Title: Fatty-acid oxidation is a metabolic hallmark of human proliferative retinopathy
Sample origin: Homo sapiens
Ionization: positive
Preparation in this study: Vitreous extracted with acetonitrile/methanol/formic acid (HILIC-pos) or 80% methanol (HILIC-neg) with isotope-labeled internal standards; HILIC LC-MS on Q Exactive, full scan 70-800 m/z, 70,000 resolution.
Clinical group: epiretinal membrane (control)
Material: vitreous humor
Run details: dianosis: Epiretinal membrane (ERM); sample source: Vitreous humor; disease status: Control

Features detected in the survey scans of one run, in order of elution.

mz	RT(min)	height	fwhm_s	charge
187.981	8.49	5.2e4	5	-
141.000	8.50	7.4e5	18	-
198.087	8.50	1.0e5	3	-
244.873	8.50	5.5e4	14	-
118.065	8.51	6.5e5	36	-
83.060	8.51	5.4e5	34	-
140.962	8.51	4.9e5	14	1
306.895	8.51	1.6e5	13	-
333.878	8.51	4.8e4	7	-
238.907	8.52	8.1e4	10	-
308.890	8.52	6.2e4	11	-
181.988	8.53	6.0e5	15	1
112.018	8.53	2.0e5	10	-
195.930	8.53	5.7e4	10	-
236.957	8.54	1.4e5	9	-
127.968	8.54	1.0e5	8	-
291.890	8.54	4.6e4	7	-
163.965	8.55	1.9e5	9	-
228.008	8.55	1.8e5	9	1
116.972	8.55	1.5e5	11	-
276.119	8.55	1.3e5	5	-
147.952	8.55	1.1e5	10	-
187.981	8.55	9.3e4	6	-
100.510	8.55	9.0e4	8	-
116.952	8.55	8.1e4	11	-
117.960	8.55	6.7e4	10	-
183.010	8.55	6.6e4	9	-
158.964	8.55	5.8e4	5	-
238.952	8.55	5.7e4	12	-
331.882	8.55	5.4e4	7	-
111.020	8.55	5.4e5	10	-
161.970	8.55	5.1e5	9	-
188.979	8.55	3.0e5	9	-
125.972	8.55	2.9e5	9	-
114.956	8.55	2.4e5	10	-
99.512	8.55	2.2e5	10	-
115.964	8.55	2.1e5	9	-
182.022	8.55	1.8e5	10	-
98.961	8.55	1.0e5	6	-
214.084	8.55	8.3e4	6	-
